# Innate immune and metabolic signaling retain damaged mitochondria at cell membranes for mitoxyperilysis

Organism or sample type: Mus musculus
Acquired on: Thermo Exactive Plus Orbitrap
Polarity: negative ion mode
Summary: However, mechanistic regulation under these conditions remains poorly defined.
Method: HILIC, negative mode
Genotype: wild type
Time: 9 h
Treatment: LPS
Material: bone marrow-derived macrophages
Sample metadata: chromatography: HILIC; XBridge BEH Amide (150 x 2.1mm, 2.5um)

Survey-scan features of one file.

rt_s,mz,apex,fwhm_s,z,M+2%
1182,464.9559,9.3e4,17,-,-
1182,215.0098,8.6e4,180,-,-
1182,201.0202,6.4e4,51,-,-
1182,468.9455,5.0e4,14,-,-
1184,274.1520,4.6e5,12,-,-
1184,356.1550,1.5e5,12,-,-
1184,482.2543,1.2e5,36,2,-
1184,442.9737,8.2e4,21,-,-
1184,319.0945,7.2e4,48,-,-
1184,313.9815,6.3e4,24,-,-
1184,340.0503,5.8e4,31,-,-
1184,611.9753,4.8e4,14,-,-
1184,483.0077,4.2e4,14,-,-
1186,846.7965,4.4e5,10,2,-
1186,807.2619,2.2e5,10,2,-
1186,657.2564,1.0e5,14,-,-
1186,434.0092,6.3e4,19,-,-
1186,408.9451,5.3e4,19,-,-
1186,260.8921,5.0e4,17,-,-
1186,250.0387,4.6e4,33,-,-
1186,141.0450,4.2e4,17,-,-
1189,756.7620,2.9e5,10,-,-
1189,646.2216,2.7e5,19,1,-
1189,756.9609,2.6e5,12,-,-
1189,140.9734,1.3e5,19,-,-
1189,406.0821,1.1e5,14,-,-
1189,783.2481,1.1e5,7,-,-
1189,628.2109,8.8e4,14,-,-
1189,141.0008,7.2e4,29,-,-
1189,228.0491,4.1e4,63,-,-
1191,447.0625,9.9e5,12,1,9
1191,314.1332,8.0e5,12,1,-
1191,481.0000,6.9e5,14,1,41
1191,285.0492,3.3e5,86,-,-
1191,396.1363,3.0e5,12,1,-
1191,524.9635,1.7e5,10,-,-
1191,244.1414,1.5e5,12,-,-
1191,181.0094,1.5e5,79,-,-
1191,630.6319,1.5e5,12,-,-
1191,454.2306,1.3e5,10,-,-
1191,586.1987,1.2e5,14,-,-
1191,630.4663,1.1e5,12,3,-
1191,239.9965,1.0e5,12,-,-
1191,526.9594,7.8e4,12,-,-
1191,560.1434,7.5e4,12,-,-
1191,829.2728,7.4e4,14,-,-
1191,179.9762,6.7e4,17,-,-
1191,326.1446,6.5e4,12,-,-
1191,692.9930,5.7e4,14,-,-
1191,215.0514,5.6e4,70,-,-
1191,330.9378,5.1e4,14,-,-
1191,144.0246,4.7e4,32,-,-
1194,502.9818,2.5e5,14,-,-
1194,478.1393,1.5e5,14,-,-
1194,504.9774,1.2e5,12,-,-
1194,82.0031,1.1e5,10,-,-
1194,154.9283,8.3e4,68,-,-
1194,606.9670,6.8e4,10,-,-
1194,144.9595,4.8e4,53,-,-
1196,302.1469,4.0e5,10,-,-
1196,434.1778,2.7e5,10,-,-
1196,324.1287,1.8e5,10,-,-
1196,406.1319,9.0e4,10,-,-
1196,756.0842,8.3e4,22,-,-
1196,352.0061,6.9e4,34,-,-
1196,301.0514,6.6e4,34,-,-
1198,428.0680,6.6e5,29,1,-
1198,510.0706,3.9e5,27,1,-
1198,592.0743,2.3e5,27,-,-
1198,204.9882,2.1e5,29,-,-
1198,674.0803,1.2e5,22,-,-
1198,503.1613,8.8e4,12,-,-
1198,368.9945,7.7e4,27,-,-
1198,404.0237,5.5e4,24,-,-
1198,259.9704,5.5e4,48,-,-
1198,327.9196,4.3e4,133,-,-
1201,324.0829,2.8e5,34,-,-
1201,406.0861,2.4e5,29,-,-
1201,122.9853,1.4e5,51,-,-
1201,558.6972,1.4e5,7,-,-
1201,296.1227,1.2e5,17,-,-
1201,82.0032,1.1e5,19,-,-
1201,354.0314,7.4e4,24,-,-
1201,282.1070,6.6e4,22,-,-
1201,502.1649,6.5e4,10,-,-
1203,480.1833,8.5e5,15,1,-
1203,346.0648,3.1e5,32,1,-
1203,562.1872,2.1e5,15,-,-
1203,651.2128,1.9e5,10,2,-
1203,286.9912,1.7e5,29,-,-
1203,701.7379,8.1e4,10,-,-
1203,642.2097,7.8e4,15,-,-
1203,584.1688,7.2e4,12,-,-
1203,644.1912,7.1e4,12,-,-
1203,378.1259,6.5e4,10,-,-
1203,307.0312,4.7e4,29,-,-
1203,120.0166,4.6e4,34,-,-
1203,329.5026,4.1e4,29,-,-
1206,355.1599,9.2e5,12,1,-
1206,274.1405,3.7e5,15,-,-
